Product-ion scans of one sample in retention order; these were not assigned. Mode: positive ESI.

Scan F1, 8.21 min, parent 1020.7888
	115.111 112
	365.135 68
	365.285 62
	388.080 59
	587.906 62
	706.389 77
	720.350 62
	749.416 71
	839.494 62
	880.461 80
	962.416 65
	1003.712 141
	1003.756 62
	1020.776 999

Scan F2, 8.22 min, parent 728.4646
	125.057 43
	133.086 36
	217.188 47
	243.179 38
	537.424 49
	603.443 999
	604.446 331
	605.451 87
	626.525 46
	627.517 110
	628.529 50
	647.472 332
	648.469 154
	661.331 39

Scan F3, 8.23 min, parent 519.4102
	115.112 115
	117.090 158
	173.153 361
	231.196 128
	269.718 183
	272.196 167
	327.764 131
	510.889 918
	511.392 293
	511.894 158
	512.393 126
	513.367 293
	513.869 180
	519.404 999

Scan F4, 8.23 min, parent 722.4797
	105.036 53
	145.119 53
	147.087 49
	175.127 53
	177.117 45
	269.178 53
	625.484 83
	626.516 466
	627.520 158
	642.514 999
	643.518 371
	644.528 87
	647.469 284
	719.406 51

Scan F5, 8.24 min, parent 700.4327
	179.109 48
	256.095 48
	260.196 46
	287.145 48
	316.241 44
	328.744 59
	585.431 168
	603.442 999
	604.444 469
	605.448 105
	619.421 44
	620.422 76
	625.480 79
	698.491 44

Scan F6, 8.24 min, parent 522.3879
	115.111 283
	173.152 460
	214.152 234
	231.192 188
	298.738 197
	510.890 866
	511.393 723
	511.891 407
	513.369 621
	513.868 429
	519.403 809
	519.905 537
	520.405 250
	522.382 999

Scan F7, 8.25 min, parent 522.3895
	115.111 226
	173.152 411
	231.194 189
	243.176 173
	510.889 824
	511.391 691
	511.892 258
	513.370 621
	513.870 387
	514.376 220
	519.405 581
	519.904 427
	520.406 277
	522.384 999

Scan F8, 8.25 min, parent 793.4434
	239.096 29
	283.110 28
	629.464 39
	670.547 28
	673.486 245
	674.490 113
	675.479 57
	691.491 39
	692.505 90
	693.507 77
	694.506 33
	757.036 44
	791.588 49
	793.438 999

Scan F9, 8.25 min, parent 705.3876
	163.079 59
	237.074 102
	269.711 51
	365.130 88
	585.434 309
	586.435 130
	587.456 61
	601.431 53
	603.450 59
	604.442 69
	606.455 65
	625.481 79
	626.498 65
	705.382 999

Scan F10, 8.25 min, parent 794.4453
	145.018 57
	234.174 59
	283.117 71
	309.132 108
	670.547 92
	673.488 603
	674.484 161
	675.496 86
	694.497 183
	705.364 59
	713.538 75
	791.566 92
	791.606 75
	794.441 999

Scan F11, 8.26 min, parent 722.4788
	115.108 78
	128.949 75
	133.081 86
	143.105 82
	173.149 78
	180.018 78
	255.068 75
	255.834 82
	625.488 100
	626.537 100
	642.515 999
	643.523 364
	644.514 161
	647.467 128

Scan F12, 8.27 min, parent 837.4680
	139.114 45
	234.177 40
	287.152 40
	299.240 40
	309.119 60
	717.510 238
	718.515 60
	719.518 61
	735.518 65
	736.519 133
	737.540 78
	738.526 43
	835.603 78
	837.462 999

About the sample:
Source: Homo sapiens
Instrument: maXis
Material: skin swab
Title: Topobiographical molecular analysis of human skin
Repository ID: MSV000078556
